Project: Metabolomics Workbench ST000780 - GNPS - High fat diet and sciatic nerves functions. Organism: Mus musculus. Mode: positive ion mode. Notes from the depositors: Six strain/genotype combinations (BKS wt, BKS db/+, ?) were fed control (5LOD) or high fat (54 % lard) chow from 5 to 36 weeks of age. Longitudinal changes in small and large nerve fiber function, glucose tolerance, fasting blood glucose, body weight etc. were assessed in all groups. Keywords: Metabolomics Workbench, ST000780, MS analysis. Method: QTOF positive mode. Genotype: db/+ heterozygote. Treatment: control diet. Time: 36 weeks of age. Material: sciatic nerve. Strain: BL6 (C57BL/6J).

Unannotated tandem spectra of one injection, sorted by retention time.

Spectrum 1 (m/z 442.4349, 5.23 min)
mz:59.0627 int:1000 | mz:442.4341 int:876
mz:425.3076 int:77 | mz:384.3143 int:50
mz:407.2625 int:28 | mz:176.1300 int:12

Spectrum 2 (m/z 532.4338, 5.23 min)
mz:532.4348 int:1000 | mz:195.0369 int:766
mz:100.1121 int:530 | mz:116.9681 int:147
mz:435.3598 int:135 | mz:338.1646 int:72
mz:452.3969 int:55 | mz:134.9801 int:30
mz:435.3848 int:27 | mz:339.9689 int:24
mz:83.0850 int:24

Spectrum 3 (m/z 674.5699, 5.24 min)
mz:674.5650 int:1000 | mz:434.3253 int:555
mz:480.4001 int:342 | mz:416.3163 int:241
mz:398.3104 int:136 | mz:355.2714 int:87
mz:280.2634 int:46 | mz:184.0699 int:42
mz:398.2961 int:39 | mz:399.2872 int:23
mz:391.2930 int:23 | mz:62.0636 int:17
mz:195.0280 int:16 | mz:373.2737 int:15
mz:337.2615 int:14 | mz:250.1847 int:12
mz:657.4814 int:10 | mz:149.1325 int:10
mz:575.4694 int:9

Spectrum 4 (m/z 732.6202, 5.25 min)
mz:184.0730 int:1000 | mz:59.0631 int:63
mz:700.5261 int:49 | mz:185.0765 int:38
mz:86.0989 int:23 | mz:59.0735 int:21
mz:125.0018 int:21

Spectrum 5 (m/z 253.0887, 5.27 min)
mz:195.0358 int:1000 | mz:116.9686 int:730
mz:59.0631 int:422 | mz:253.0891 int:101
mz:134.9781 int:62 | mz:152.9890 int:29
mz:114.9536 int:26 | mz:88.9372 int:23

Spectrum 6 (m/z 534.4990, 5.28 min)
mz:534.5058 int:1000 | mz:195.0361 int:675
mz:397.0394 int:389 | mz:517.2094 int:222
mz:340.9739 int:180 | mz:437.3319 int:136
mz:59.0625 int:113 | mz:59.0709 int:75
mz:87.0463 int:30

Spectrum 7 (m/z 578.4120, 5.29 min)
mz:195.0352 int:1000 | mz:578.4136 int:168
mz:116.9703 int:115 | mz:134.9771 int:68
mz:384.3708 int:30 | mz:152.9919 int:28
mz:184.0723 int:24 | mz:100.1115 int:16
mz:177.0272 int:16

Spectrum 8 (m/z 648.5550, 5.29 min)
mz:391.2833 int:1000 | mz:355.2623 int:924
mz:373.2708 int:830 | mz:648.5458 int:313
mz:337.2485 int:112 | mz:159.1119 int:92
mz:631.4335 int:92 | mz:390.2991 int:72
mz:631.5417 int:61 | mz:631.5233 int:55
mz:355.2901 int:54 | mz:319.2419 int:47
mz:372.2959 int:47 | mz:631.5683 int:41
mz:255.2156 int:39 | mz:259.1685 int:33
mz:247.1666 int:32 | mz:613.5303 int:30
mz:551.4601 int:29 | mz:131.0863 int:23
mz:329.8752 int:22 | mz:185.1410 int:22
mz:235.1667 int:19 | mz:213.1595 int:18
mz:203.1402 int:17 | mz:105.0715 int:17
mz:415.3381 int:17 | mz:343.2602 int:11

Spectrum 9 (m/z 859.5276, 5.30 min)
mz:599.5034 int:1000 | mz:859.5202 int:988
mz:674.5174 int:211 | mz:649.5165 int:189
mz:799.4456 int:180 | mz:842.7062 int:144
mz:583.5563 int:128 | mz:799.5061 int:120
mz:697.5201 int:93 | mz:761.6162 int:78
mz:745.6167 int:77 | mz:184.0768 int:58
mz:674.6180 int:55 | mz:577.5091 int:51
mz:313.2841 int:38 | mz:662.5918 int:36
mz:313.2678 int:25 | mz:712.4435 int:19

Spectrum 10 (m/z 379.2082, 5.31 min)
mz:362.3114 int:1000 | mz:149.0279 int:733
mz:258.9710 int:725 | mz:214.9500 int:697
mz:217.0204 int:579 | mz:280.0903 int:544
mz:279.0950 int:376 | mz:344.2328 int:371
mz:100.1144 int:325 | mz:258.9429 int:322
mz:361.2368 int:285 | mz:174.1201 int:264
mz:121.1069 int:220 | mz:201.0395 int:213
mz:173.1150 int:197 | mz:172.1105 int:197
mz:280.1007 int:168 | mz:107.0868 int:155
mz:217.0074 int:147 | mz:202.0423 int:142
mz:256.9568 int:80

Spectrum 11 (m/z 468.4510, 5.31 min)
mz:468.4518 int:1000 | mz:59.0629 int:643
mz:380.3816 int:145 | mz:283.1852 int:137
mz:283.1692 int:111 | mz:381.3175 int:90
mz:177.1098 int:68 | mz:451.4733 int:65
mz:380.3999 int:60 | mz:133.0845 int:47
mz:127.1134 int:34 | mz:433.4109 int:21
mz:89.0599 int:19

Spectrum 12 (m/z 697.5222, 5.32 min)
mz:697.5194 int:1000 | mz:638.4440 int:282
mz:514.4552 int:219 | mz:546.3743 int:22
mz:695.3005 int:15 | mz:599.5007 int:11
mz:86.0975 int:8 | mz:492.4706 int:7
mz:492.4893 int:7 | mz:411.3225 int:7
mz:195.0406 int:6 | mz:680.4648 int:6

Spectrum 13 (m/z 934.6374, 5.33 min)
mz:934.6334 int:1000 | mz:749.4225 int:334
mz:693.3608 int:219 | mz:527.2988 int:190
mz:637.2971 int:156 | mz:731.4120 int:153
mz:581.2353 int:118 | mz:471.2361 int:115
mz:805.4824 int:114 | mz:675.3497 int:101
mz:415.1735 int:92 | mz:619.2856 int:64
mz:563.2252 int:53 | mz:583.3602 int:50
mz:639.4224 int:44 | mz:861.5420 int:44
mz:787.4713 int:41 | mz:843.5350 int:24
mz:899.5974 int:19 | mz:917.6031 int:13
mz:931.6450 int:8 | mz:219.1736 int:8

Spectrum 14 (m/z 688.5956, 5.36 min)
mz:630.4483 int:1000 | mz:688.5906 int:848
mz:571.3551 int:357 | mz:571.3946 int:218
mz:59.0621 int:203 | mz:573.4754 int:187
mz:670.5393 int:168 | mz:686.2520 int:102
mz:670.5119 int:101 | mz:630.4902 int:98
mz:573.5043 int:93 | mz:184.0672 int:35
mz:104.1051 int:13

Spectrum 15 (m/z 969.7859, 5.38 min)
mz:657.4764 int:1000 | mz:969.7807 int:905
mz:952.7812 int:213 | mz:952.7415 int:173
mz:657.4978 int:172 | mz:775.6061 int:108
mz:233.1874 int:99 | mz:117.0933 int:84
mz:291.2128 int:81 | mz:175.1366 int:57
mz:655.4151 int:44 | mz:407.2981 int:35
mz:349.2551 int:32 | mz:465.3376 int:19
mz:253.0872 int:14

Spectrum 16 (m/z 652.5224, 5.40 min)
mz:652.5253 int:1000 | mz:458.4236 int:71
mz:549.3326 int:60 | mz:458.3997 int:20
mz:549.3120 int:17 | mz:59.0622 int:7

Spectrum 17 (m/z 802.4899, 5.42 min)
mz:608.4594 int:1000 | mz:184.0725 int:98
mz:590.4561 int:46 | mz:601.5220 int:17
mz:784.5873 int:16 | mz:740.5124 int:11
mz:104.1073 int:10

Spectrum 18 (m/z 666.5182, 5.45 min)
mz:608.4611 int:1000 | mz:666.5250 int:116
mz:184.0716 int:113 | mz:630.4429 int:54
mz:551.5042 int:48 | mz:590.4545 int:44
mz:621.3085 int:35 | mz:649.3443 int:21
mz:631.4620 int:20 | mz:593.2899 int:20
mz:104.1057 int:17 | mz:378.9922 int:16

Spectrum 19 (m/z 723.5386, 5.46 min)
mz:723.5350 int:1000 | mz:664.4617 int:343
mz:540.4737 int:221 | mz:518.4889 int:7
mz:721.2213 int:7 | mz:500.4771 int:7
mz:146.9821 int:6 | mz:664.5326 int:6
mz:662.3449 int:6

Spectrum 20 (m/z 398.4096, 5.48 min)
mz:59.0628 int:1000 | mz:398.4076 int:348
mz:340.3583 int:115 | mz:381.3772 int:36
mz:303.9728 int:21 | mz:353.3670 int:17
mz:338.9714 int:11 | mz:149.0262 int:11

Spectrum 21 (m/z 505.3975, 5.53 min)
mz:505.3969 int:1000 | mz:59.0638 int:440
mz:195.0419 int:128 | mz:470.3777 int:57
mz:311.2304 int:31

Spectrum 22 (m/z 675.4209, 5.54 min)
mz:675.4212 int:1000 | mz:184.0725 int:285
mz:657.5142 int:50 | mz:195.0378 int:23
mz:264.2670 int:23 | mz:658.4772 int:7
mz:59.0660 int:6

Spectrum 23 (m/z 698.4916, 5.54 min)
mz:698.4998 int:1000 | mz:653.4265 int:172
mz:119.0863 int:121 | mz:694.5252 int:115
mz:681.4596 int:71 | mz:681.4909 int:43
mz:681.5112 int:14 | mz:385.2888 int:11
mz:295.0957 int:9 | mz:221.0825 int:8

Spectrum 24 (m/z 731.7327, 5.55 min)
mz:366.3732 int:1000 | mz:184.0746 int:508
mz:713.6032 int:381 | mz:655.5247 int:175
mz:551.5337 int:164 | mz:731.7311 int:154
mz:349.3469 int:136 | mz:722.9337 int:125
mz:714.5627 int:109 | mz:493.4810 int:94
mz:339.2823 int:86 | mz:331.3362 int:85
mz:264.2652 int:74 | mz:308.2949 int:66
mz:265.2685 int:66 | mz:59.0615 int:48
mz:185.0761 int:48 | mz:654.5237 int:45
mz:266.2806 int:38 | mz:228.2504 int:35
mz:89.0631 int:33 | mz:340.2968 int:32
mz:714.5307 int:31 | mz:673.5395 int:30
mz:590.5502 int:28 | mz:135.1144 int:27
mz:133.0836 int:26 | mz:493.4595 int:26
mz:59.0734 int:18 | mz:170.1632 int:15
mz:533.5424 int:13 | mz:475.4664 int:13
mz:366.2516 int:11

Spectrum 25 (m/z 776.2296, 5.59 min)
mz:776.2281 int:1000 | mz:355.0696 int:477
mz:371.0992 int:422 | mz:445.1182 int:265
mz:429.0868 int:230 | mz:341.0160 int:183
mz:281.0520 int:175 | mz:741.1882 int:144
mz:503.1042 int:136 | mz:223.0627 int:72
mz:266.9990 int:59 | mz:297.0818 int:51
mz:519.1440 int:49 | mz:591.5269 int:42
mz:590.5216 int:40 | mz:389.1096 int:37
mz:519.1243 int:25 | mz:147.0660 int:21
mz:359.0304 int:19 | mz:73.0490 int:18
mz:315.0894 int:17 | mz:184.0735 int:14
mz:207.0321 int:14 | mz:285.0029 int:13
mz:340.3006 int:12 | mz:221.0832 int:12
mz:299.0672 int:11 | mz:415.0448 int:11
mz:741.1527 int:8 | mz:264.2898 int:6
mz:415.0311 int:6 | mz:149.0451 int:6
mz:185.0847 int:5 | mz:326.9646 int:5

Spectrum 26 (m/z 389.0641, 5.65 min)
mz:195.0359 int:1000 | mz:116.9682 int:271
mz:371.0524 int:184 | mz:389.0627 int:56
mz:134.9784 int:39 | mz:152.9890 int:19
mz:329.0079 int:15

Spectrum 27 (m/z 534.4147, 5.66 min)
mz:534.4120 int:1000 | mz:88.0766 int:524
mz:195.0367 int:251 | mz:447.3377 int:151
mz:313.2702 int:126 | mz:454.3875 int:51
mz:439.1236 int:50 | mz:427.0846 int:49
mz:475.3844 int:35 | mz:340.1716 int:15
mz:256.9613 int:13 | mz:59.0655 int:12
mz:100.1134 int:8 | mz:87.0475 int:7

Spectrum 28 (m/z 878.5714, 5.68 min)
mz:878.5641 int:1000 | mz:601.5162 int:163
mz:184.0731 int:142 | mz:861.5367 int:23
mz:577.5160 int:22 | mz:313.2724 int:10
mz:341.3119 int:6 | mz:861.5790 int:6

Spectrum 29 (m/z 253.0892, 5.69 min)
mz:195.0364 int:1000 | mz:116.9679 int:653
mz:59.0630 int:396 | mz:253.0910 int:85
mz:134.9792 int:54 | mz:114.9522 int:29
mz:152.9898 int:27 | mz:88.9366 int:26

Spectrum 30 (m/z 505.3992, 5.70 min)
mz:505.3934 int:1000 | mz:59.0624 int:762
mz:293.2375 int:37 | mz:195.0359 int:33
mz:195.0465 int:24 | mz:116.9674 int:21

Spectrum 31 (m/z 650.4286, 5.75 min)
mz:650.4301 int:1000 | mz:100.1128 int:113
mz:495.2678 int:60 | mz:551.3400 int:28
mz:351.2188 int:22 | mz:100.1273 int:21
mz:184.0748 int:20 | mz:361.2744 int:17
mz:195.0288 int:17 | mz:633.4711 int:15
mz:197.0820 int:8 | mz:633.4534 int:7

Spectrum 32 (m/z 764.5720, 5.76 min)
mz:579.5226 int:1000 | mz:578.5183 int:189
mz:577.5168 int:177 | mz:623.4920 int:97
mz:184.0740 int:21 | mz:706.5300 int:19

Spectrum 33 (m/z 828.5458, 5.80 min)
mz:828.5442 int:1000 | mz:551.5013 int:308
mz:569.5692 int:229 | mz:731.6239 int:203
mz:748.5873 int:183 | mz:313.2701 int:160
mz:811.5872 int:134 | mz:184.0721 int:121
mz:811.5444 int:104 | mz:551.5568 int:76
mz:568.5618 int:65 | mz:285.2345 int:60
mz:569.5048 int:46 | mz:309.3018 int:43
mz:741.4524 int:38 | mz:308.2899 int:37
mz:341.3030 int:37 | mz:645.4794 int:31
mz:628.5401 int:31 | mz:359.3154 int:26
mz:550.5678 int:21 | mz:810.6744 int:20
mz:741.4373 int:19 | mz:639.5175 int:18
mz:457.1888 int:15 | mz:769.4325 int:15
mz:648.6132 int:13 | mz:358.3145 int:13
mz:459.2075 int:11 | mz:645.4579 int:9
mz:630.5727 int:9 | mz:551.5883 int:8
mz:550.5347 int:8 | mz:547.4626 int:8

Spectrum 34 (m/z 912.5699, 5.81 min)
mz:912.5644 int:1000 | mz:727.5577 int:797
mz:854.5668 int:534 | mz:652.5258 int:128
mz:184.0734 int:59 | mz:718.5690 int:42
mz:718.5316 int:39 | mz:730.5329 int:25
mz:651.5219 int:16 | mz:854.6345 int:12
mz:718.4998 int:11 | mz:852.4812 int:9

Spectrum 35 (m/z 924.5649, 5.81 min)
mz:730.5334 int:1000 | mz:924.5607 int:261
mz:184.0730 int:111

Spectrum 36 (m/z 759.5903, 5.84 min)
mz:184.0733 int:1000 | mz:59.0627 int:333
mz:185.0757 int:115 | mz:742.5130 int:79

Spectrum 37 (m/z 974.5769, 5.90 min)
mz:780.5512 int:1000 | mz:974.5761 int:310
mz:184.0743 int:104 | mz:627.5322 int:44

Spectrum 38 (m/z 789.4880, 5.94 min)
mz:604.5333 int:1000 | mz:603.5315 int:162
mz:648.5026 int:24 | mz:731.5377 int:15
mz:602.6013 int:12 | mz:265.2512 int:11
mz:352.2832 int:10

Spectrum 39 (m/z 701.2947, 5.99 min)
mz:184.0713 int:1000 | mz:575.4915 int:104
mz:549.4240 int:51

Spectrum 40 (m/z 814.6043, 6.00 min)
mz:629.5417 int:1000 | mz:756.5492 int:967
mz:184.0732 int:158 | mz:628.5361 int:112
mz:627.5309 int:76 | mz:341.3037 int:26
mz:342.3054 int:25 | mz:343.3081 int:17
mz:673.5167 int:11
